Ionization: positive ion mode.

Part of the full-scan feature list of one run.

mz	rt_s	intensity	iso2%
137.992	485	1.0e1	-
149.955	485	8.1e0	-
115.967	486	2.6e1	-
449.291	486	7.1e0	-
102.094	487	1.6e1	-
199.990	488	1.1e1	-
114.974	489	1.5e1	-
171.995	489	1.6e1	-
117.960	489	9.1e0	-
182.987	490	2.3e1	-
155.002	491	2.6e1	-
139.989	491	2.2e1	-
110.020	493	3.0e1	-
165.982	493	8.1e0	-
143.960	494	1.4e1	-
467.285	494	9.9e0	-
112.957	495	1.6e1	-
113.015	495	1.1e1	-
111.984	497	3.0e1	-
145.935	497	2.4e1	-
102.090	497	1.5e1	-
171.990	497	1.3e1	-
110.020	497	3.0e1	-
159.966	498	2.0e1	-
115.969	499	2.7e1	-
158.007	499	1.4e1	-
142.972	499	1.1e1	-
100.013	499	9.1e0	-
111.988	500	2.3e1	-
186.963	500	4.9e1	-
112.962	501	2.0e1	-
171.998	501	1.7e1	-
145.936	501	1.6e1	-
101.073	501	8.1e0	-
139.977	501	1.8e1	-
140.993	501	1.0e1	-
111.984	502	2.5e1	-
112.520	502	1.3e1	-
113.017	502	8.1e0	-
130.012	503	7.2e0	-
169.979	505	1.4e1	-
130.971	505	5.5e1	-
158.002	505	1.4e1	-
101.076	506	9.1e0	-
102.095	506	1.7e1	-
153.992	506	8.1e0	-
130.010	507	9.1e0	-
159.964	508	2.0e1	-
185.983	508	1.2e1	-
100.509	508	2.9e1	-
142.964	509	7.6e0	-
186.959	509	4.8e1	-
111.985	510	2.4e1	-
139.990	511	2.4e1	-
112.017	512	6.1e1	-
117.966	512	8.1e0	-
182.984	513	2.2e1	-
186.964	513	5.0e1	-
139.992	513	2.1e1	-
184.990	513	2.0e1	-
115.968	514	2.3e1	-
241.891	514	1.7e1	-
143.959	516	1.8e1	-
112.515	516	8.0e0	-
149.964	517	8.1e0	-
102.093	517	1.4e1	-
112.964	518	1.6e1	-
156.972	519	1.9e1	-
169.982	519	1.7e1	-
159.968	519	1.7e1	-
114.974	519	1.3e1	-
158.003	520	1.6e1	-
111.521	520	1.6e1	-
113.017	521	1.0e1	-
130.970	521	5.3e1	-
115.965	521	2.4e1	-
100.013	521	8.1e0	-
184.986	522	1.3e1	-
171.990	523	1.6e1	-
145.937	523	1.6e1	-
143.960	524	1.7e1	-
130.967	524	5.7e1	-
111.985	525	2.8e1	-
113.021	525	8.1e0	-
115.969	526	2.1e1	-
139.990	526	2.0e1	-
114.973	526	1.6e1	-
186.962	527	5.2e1	-
102.011	527	8.1e0	-
110.020	527	3.1e1	-
126.961	528	1.0e1	-
102.092	529	1.6e1	-
100.014	529	8.8e0	-
112.520	530	1.2e1	-
467.282	530	9.4e0	-
201.008	531	1.6e1	-
184.986	531	1.5e1	-
275.207	531	1.3e1	-
140.989	531	1.2e1	-
143.964	532	1.7e1	-
186.959	533	5.7e1	-
113.016	533	1.6e1	-
117.965	533	1.1e1	-
115.968	534	2.5e1	-
102.089	536	1.8e1	-
111.521	536	1.6e1	-
112.962	536	1.5e1	-
182.986	536	2.3e1	-
143.956	536	2.0e1	-
145.929	536	1.2e1	-
100.013	537	1.2e1	-
102.094	537	1.4e1	-
186.959	538	4.7e1	-
169.976	538	1.5e1	-
112.525	538	8.5e0	-
101.011	539	8.1e0	-
201.012	539	2.0e1	-
154.998	540	2.9e1	-
258.892	541	1.6e1	-
159.972	542	1.7e1	-
433.248	543	5.2e1	-
100.011	543	1.0e1	-
474.254	543	4.8e1	-
486.102	543	2.9e1	-
112.521	543	9.1e0	-
267.124	544	3.2e1	-
321.052	544	8.1e0	-
466.227	544	4.0e1	-
389.200	544	2.4e1	-
186.958	545	4.2e1	-
419.229	545	2.8e1	-
425.141	545	2.5e1	-
184.988	545	1.3e1	-
200.997	545	1.2e1	-
101.075	545	9.9e0	-
119.051	545	9.1e0	-
186.962	546	4.9e1	-
404.214	546	4.3e1	-
182.986	546	2.0e1	-
323.045	546	8.2e0	-
267.127	546	3.8e1	-
139.990	547	2.7e1	-
185.987	547	1.8e1	-
241.887	547	1.8e1	-
102.090	547	1.4e1	-
137.981	547	7.9e0	-
100.509	548	2.7e1	-
111.521	548	2.0e1	-
159.968	548	1.5e1	-
489.120	548	1.2e1	-
101.008	548	7.9e0	-
366.053	549	9.1e0	-
121.068	550	4.7e1	-
404.218	551	4.2e1	-
111.519	551	1.5e1	-
486.109	552	2.8e1	-
242.896	552	7.8e0	-
102.094	552	1.9e1	-
143.965	552	1.7e1	-
112.963	552	1.5e1	-
117.956	552	1.3e1	-
112.515	553	1.1e1	-
236.943	553	9.2e0	-
140.998	553	8.1e0	-
199.990	555	1.1e1	-
114.975	555	1.1e1	-
128.954	556	6.1e1	-
111.986	556	2.7e1	-
137.987	557	8.1e0	-
258.887	558	1.4e1	-
126.963	558	1.0e1	-
243.887	558	9.1e0	-
100.013	558	1.1e1	-
115.964	559	1.9e1	-
159.966	559	1.6e1	-
149.952	559	9.1e0	-
145.934	560	1.4e1	-
186.963	561	4.6e1	-
111.982	561	2.6e1	-
158.002	561	1.2e1	-
185.983	561	7.5e0	-
112.962	563	2.0e1	-
171.994	563	1.5e1	-
147.966	563	1.1e1	-
139.989	564	3.4e1	-
111.521	564	2.2e1	-
258.893	564	1.5e1	-
145.927	564	1.3e1	-
260.892	564	8.3e0	-
130.969	565	5.1e1	-
143.958	565	1.9e1	-
236.947	565	1.4e1	-
128.951	566	4.9e1	-
154.998	567	1.9e1	-
111.988	567	1.6e1	-
145.959	567	1.4e1	-
130.010	567	1.2e1	-
114.968	567	9.1e0	-
112.519	568	1.2e1	-
113.018	569	1.0e1	-
100.511	570	3.0e1	-
102.093	571	1.1e1	-
100.013	571	8.1e0	-
171.990	572	9.1e0	-
149.956	572	7.6e0	-
169.983	573	1.8e1	-
154.999	573	2.0e1	-
186.959	574	4.8e1	-
156.961	574	1.2e1	-
102.018	574	1.0e1	-
111.979	574	1.5e1	-
117.956	574	1.2e1	-
140.999	575	9.1e0	-
154.994	576	2.4e1	-
241.890	576	2.3e1	-
113.016	577	1.4e1	-
114.972	578	1.0e1	-
110.019	578	3.5e1	-
115.966	578	2.6e1	-
139.991	579	3.0e1	-
184.987	579	2.4e1	-
163.995	579	1.0e1	-
110.523	579	8.4e0	-
159.970	580	1.6e1	-
100.511	580	2.8e1	-
117.961	580	1.1e1	-
101.070	580	7.8e0	-
110.517	581	8.1e0	-
112.962	582	2.1e1	-
258.889	582	1.3e1	-
111.985	582	3.6e1	-
171.996	582	1.6e1	-
102.096	583	9.9e0	-
137.985	583	9.1e0	-
186.960	584	5.6e1	-
201.009	585	1.6e1	-
101.507	586	9.1e0	-
241.885	586	1.6e1	-
158.006	586	1.4e1	-
169.984	587	1.4e1	-
275.198	587	1.0e1	-
117.962	588	8.3e0	-
126.960	588	8.1e0	-
115.968	589	2.3e1	-
140.956	589	9.3e0	-
100.012	590	1.1e1	-
183.086	590	3.5e1	-
183.082	591	3.9e1	-
241.889	591	2.3e1	-
137.984	592	9.1e0	-
102.092	593	1.0e1	-
114.967	593	8.1e0	-
184.992	594	2.0e1	-
154.992	594	2.5e1	-
112.520	594	1.9e1	-
140.965	594	8.1e0	-
111.982	595	1.8e1	-
156.969	595	1.2e1	-
114.973	595	9.8e0	-
128.954	596	5.4e1	-
169.979	596	1.3e1	-
258.880	596	1.0e1	-
185.987	596	9.1e0	-
159.962	596	9.1e0	-
153.983	596	8.5e0	-
100.015	596	1.3e1	-
145.957	597	9.1e0	-
182.982	598	2.3e1	-
139.990	599	3.4e1	-
115.966	599	2.4e1	-
159.969	599	1.3e1	-
140.995	600	9.0e0	-
137.991	601	1.1e1	-
156.970	601	1.1e1	-
115.964	601	2.7e1	-
112.519	601	1.3e1	-
130.969	602	4.6e1	-
142.963	602	9.1e0	-
101.072	602	7.1e0	-
184.980	602	1.6e1	-
112.962	603	2.4e1	-
130.966	604	3.9e1	-
186.963	605	5.4e1	-
143.963	605	1.8e1	-
111.520	606	2.2e1	-
154.998	607	2.1e1	-
159.972	607	1.4e1	-
184.986	608	2.1e1	-
110.020	609	3.7e1	-
158.005	609	1.3e1	-
117.957	609	1.0e1	-
101.071	609	9.8e0	-
201.013	610	8.1e0	-
460.270	610	1.2e1	-
497.311	611	2.7e1	-
111.985	611	2.2e1	-
241.883	611	2.0e1	-
347.300	611	1.3e1	-
112.522	611	1.2e1	-
243.891	612	9.0e0	-
731.304	612	2.0e1	-
169.980	612	1.7e1	-
114.974	612	1.3e1	-
366.148	613	1.6e1	-
171.991	613	8.0e0	-
182.982	614	2.0e1	-
135.121	614	1.7e1	-
113.018	614	1.1e1	-
184.992	615	2.2e1	-
381.251	615	1.5e1	-
360.322	616	3.9e1	-
100.011	616	1.1e1	-
117.965	616	1.0e1	-
335.263	616	3.2e1	-
368.151	616	2.6e1	-
110.519	616	8.1e0	-
677.385	617	2.9e1	-
112.520	617	1.9e1	-
112.958	617	1.8e1	-
145.938	617	1.3e1	-
699.365	617	6.1e1	-
261.223	617	3.2e1	-
571.245	617	1.7e1	-
366.653	617	1.3e1	-
367.151	618	4.4e1	-
498.331	618	2.7e1	-
571.257	618	1.5e1	-
111.522	618	2.0e1	-
336.274	619	1.2e1	-
111.982	620	2.0e1	-
153.985	620	1.1e1	-
139.992	620	2.7e1	-
700.355	620	1.6e1	-
731.310	621	3.0e1	-
390.325	621	2.2e1	-
346.307	621	2.1e1	-
113.015	621	1.5e1	-
135.114	621	1.4e1	-
140.995	621	1.3e1	-
615.303	621	1.1e1	-
115.968	622	2.5e1	-
360.315	622	2.1e1	-
101.071	622	9.1e0	-
286.130	622	7.1e0	-
149.953	623	9.1e0	-
705.346	623	8.1e0	-
520.275	623	2.2e1	-
700.375	623	1.6e1	-
354.277	624	3.5e1	-
111.520	624	2.0e1	-
241.888	624	1.9e1	-
733.311	624	1.0e1	-
335.263	625	3.1e1	-
141.000	625	1.6e1	-
144.977	625	1.1e1	-
493.269	625	7.8e0	-
694.404	625	4.8e1	-
113.020	625	1.2e1	-
571.239	626	1.3e1	-
117.962	626	1.3e1	-
143.962	627	1.9e1	-
367.654	627	1.0e1	-
186.965	628	4.6e1	-
158.007	628	1.2e1	-
101.072	628	8.1e0	-
404.348	628	1.3e1	-
147.969	628	8.1e0	-
110.518	628	8.1e0	-
158.005	629	1.5e1	-
111.523	630	2.8e1	-
130.011	630	7.2e0	-
696.434	633	1.0e1	-
367.155	634	4.2e1	-
141.000	634	1.4e1	-
520.294	634	6.1e1	-
730.290	634	5.9e1	-
699.367	634	5.5e1	-
154.998	634	1.6e1	-
366.144	634	1.6e1	-
261.222	635	2.7e1	-
367.147	635	2.6e1	-
241.886	635	2.6e1	-
368.150	635	2.0e1	-
112.961	635	1.5e1	-
571.237	635	1.2e1	-
111.523	636	2.4e1	-
595.286	636	2.3e1	-
102.095	636	1.1e1	-
186.961	636	3.5e1	-
111.518	636	2.2e1	-
492.283	636	1.8e1	-
101.070	636	1.1e1	-
140.997	637	1.9e1	-
128.955	638	4.6e1	-
115.970	638	2.2e1	-
241.892	638	2.0e1	-
275.202	638	1.1e1	-
731.308	639	3.4e1	-
261.226	639	2.7e1	-
114.017	639	8.1e0	-
